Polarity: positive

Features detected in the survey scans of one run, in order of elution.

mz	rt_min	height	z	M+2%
335.262	10.47	6.3e1	-	-
112.969	10.47	1.4e1	-	-
185.996	10.47	7.4e0	-	-
137.986	10.47	7.1e0	-	-
110.018	10.48	3.9e1	-	-
100.507	10.48	3.0e1	-	-
143.954	10.48	1.4e1	-	-
142.994	10.48	1.1e1	-	-
100.013	10.48	9.6e0	-	-
435.276	10.49	5.1e0	-	-
706.327	10.49	1.4e1	-	-
186.967	10.52	4.6e1	-	-
704.833	10.52	8.1e0	-	-
336.259	10.53	8.1e0	-	-
157.031	10.53	6.1e0	-	-
223.990	10.54	6.1e0	-	-
833.284	10.54	5.1e0	-	-
476.283	10.54	9.4e1	-	-
279.225	10.55	6.2e0	-	-
335.269	10.56	3.6e1	-	-
112.959	10.56	1.7e1	-	-
139.988	10.57	4.2e1	-	-
130.969	10.58	3.7e1	-	-
143.970	10.59	3.6e1	-	-
111.521	10.60	3.2e1	-	-
159.977	10.60	1.4e1	-	-
354.278	10.60	5.7e1	-	-
130.973	10.60	4.2e1	-	-
261.229	10.61	4.7e1	-	-
477.248	10.61	1.3e1	-	-
110.023	10.62	4.3e1	-	-
114.076	10.62	1.2e1	-	-
102.035	10.62	6.2e0	-	-
139.993	10.64	3.9e1	-	-
115.964	10.64	2.4e1	-	-
112.513	10.65	9.9e0	-	-
141.968	10.65	6.4e1	-	-
309.203	10.65	1.4e1	-	-
147.055	10.66	5.1e0	-	-
100.510	10.67	3.6e1	-	-
100.009	10.67	1.2e1	-	-
700.383	10.68	8.0e1	-	-
730.307	10.68	7.7e1	-	-
110.018	10.68	3.4e1	-	-
166.004	10.68	7.1e0	-	-
151.985	10.68	3.0e0	-	-
101.015	10.69	5.1e0	-	-
366.376	10.71	1.3e1	-	-
114.984	10.71	5.3e0	-	-
678.439	10.71	5.1e0	-	-
101.071	10.71	1.2e1	-	-
110.021	10.73	3.9e1	-	-
137.992	10.73	6.1e0	-	-
696.422	10.74	1.5e1	-	-
163.989	10.74	6.1e0	-	-
159.974	10.75	1.5e1	-	-
336.272	10.75	1.2e1	-	-
117.960	10.76	1.2e1	-	-
114.973	10.76	1.2e1	-	-
143.965	10.76	2.6e1	-	-
182.988	10.76	2.4e1	-	-
101.514	10.76	5.1e0	-	-
113.967	10.78	6.8e1	-	-
128.954	10.78	5.1e1	-	-
130.972	10.78	4.3e1	-	-
111.520	10.78	2.5e1	-	-
159.967	10.78	1.3e1	-	-
124.953	10.78	8.6e0	-	-
158.967	10.80	9.7e1	-	-
158.003	10.80	7.1e0	-	-
111.981	10.81	2.0e1	-	-
112.521	10.81	1.8e1	-	-
165.989	10.81	1.4e1	-	-
153.985	10.81	1.4e1	-	-
143.966	10.82	2.9e1	-	-
258.895	10.82	1.4e1	-	-
160.997	10.82	4.1e0	-	-
101.074	10.82	1.3e1	-	-
101.015	10.82	6.9e0	-	-
141.968	10.84	7.3e1	-	-
110.020	10.84	3.6e1	-	-
102.027	10.84	6.1e0	-	-
303.886	10.86	5.1e0	-	-
114.069	10.87	6.1e0	-	-
126.976	10.88	5.9e0	-	-
100.509	10.90	4.4e1	-	-
112.516	10.92	1.9e1	-	-
137.987	10.92	7.0e0	-	-
158.966	10.93	9.1e1	-	-
111.523	10.93	2.8e1	-	-
185.007	10.93	1.8e1	-	-
144.985	10.93	1.0e1	-	-
139.991	10.93	5.2e1	-	-
115.967	10.93	3.2e1	-	-
145.956	10.93	1.2e1	-	-
169.980	10.93	1.2e1	-	-
124.958	10.93	6.1e0	-	-
156.960	10.94	6.1e0	-	-
112.018	10.95	9.1e1	-	-
241.886	10.95	2.1e1	-	-
258.889	10.96	1.4e1	-	-
109.521	10.96	4.1e0	-	-
111.520	10.97	2.6e1	-	-
339.273	10.97	8.1e0	-	-
184.994	11.01	3.2e1	-	-
114.071	11.01	9.1e0	-	-
171.149	11.03	4.1e0	-	-
110.524	11.04	7.1e0	-	-
158.010	11.05	1.1e1	-	-
153.989	11.05	1.1e1	-	-
130.972	11.06	3.7e1	-	-
115.967	11.06	2.6e1	-	-
337.282	11.06	2.2e1	-	-
282.913	11.06	5.1e0	-	-
184.992	11.07	3.3e1	-	-
165.999	11.07	1.3e1	-	-
243.881	11.07	1.2e1	-	-
100.011	11.07	1.1e1	-	-
126.965	11.07	7.5e0	-	-
158.966	11.08	1.0e2	-	-
154.995	11.09	2.0e1	-	-
110.520	11.10	8.7e0	-	-
101.513	11.11	7.1e0	-	-
101.011	11.11	5.1e0	-	-
113.018	11.12	2.3e1	-	-
149.978	11.13	4.1e0	-	-
500.267	11.15	1.2e1	-	-
479.305	11.16	6.2e1	-	-
110.019	11.17	4.3e1	-	-
338.272	11.17	1.3e1	-	-
159.966	11.17	1.2e1	-	-
112.516	11.18	2.1e1	-	-
101.502	11.18	9.4e0	-	-
100.957	11.18	5.1e0	-	-
165.987	11.19	1.2e1	-	-
101.007	11.19	9.1e0	-	-
109.019	11.19	4.9e0	-	-
100.509	11.20	3.7e1	-	-
337.276	11.20	3.0e1	-	-
452.254	11.20	2.2e1	-	-
117.961	11.20	1.3e1	-	-
149.954	11.20	1.3e1	-	-
102.030	11.20	8.5e0	-	-
130.973	11.20	3.5e1	-	-
186.973	11.22	4.5e1	-	-
412.207	11.22	1.0e1	-	-
110.527	11.22	5.1e0	-	-
139.993	11.23	4.7e1	-	-
527.253	11.23	3.7e1	-	-
169.988	11.23	1.4e1	-	-
279.234	11.23	1.2e1	-	-
497.323	11.26	6.5e1	-	-
479.305	11.26	5.1e1	-	-
335.270	11.26	4.8e1	-	-
144.987	11.26	1.0e1	-	-
153.001	11.26	5.1e0	-	-
469.289	11.27	1.0e1	-	-
128.957	11.28	4.1e1	-	-
113.019	11.28	2.2e1	-	-
100.964	11.31	6.1e0	-	-
532.359	11.31	4.1e1	-	-
115.970	11.31	3.0e1	-	-
620.289	11.31	8.1e0	-	-
366.389	11.32	1.7e1	-	-
156.993	11.32	1.1e1	-	-
489.155	11.32	3.1e0	-	-
114.077	11.33	9.1e0	-	-
286.120	11.33	8.1e0	-	-
291.241	11.35	4.1e0	-	-
634.174	11.36	1.2e1	-	-
149.953	11.36	7.7e0	-	-
101.072	11.37	1.5e1	-	-
143.966	11.37	3.2e1	-	-
522.094	11.38	9.1e0	-	-
213.901	11.38	9.1e0	-	-
159.981	11.38	8.8e0	-	-
256.923	11.39	7.7e0	-	-
158.971	11.40	8.1e1	-	-
101.505	11.40	5.2e0	-	-
601.266	11.41	4.1e1	-	-
111.521	11.42	3.2e1	-	-
636.223	11.42	2.2e1	-	-
111.981	11.42	1.8e1	-	-
169.987	11.42	1.3e1	-	-
109.521	11.42	5.1e0	-	-
184.992	11.43	3.5e1	-	-
100.956	11.43	6.1e0	-	-
632.211	11.44	3.8e1	-	-
112.522	11.44	2.1e1	-	-
114.081	11.44	7.9e0	-	-
135.119	11.44	5.1e0	-	-
166.994	11.44	5.1e0	-	-
110.020	11.45	4.4e1	-	-
113.018	11.45	2.1e1	-	-
112.962	11.45	1.3e1	-	-
110.514	11.45	9.1e0	-	-
734.145	11.45	5.1e0	-	-
128.959	11.47	3.6e1	-	-
561.279	11.48	3.3e1	-	-
139.018	11.48	8.1e0	-	-
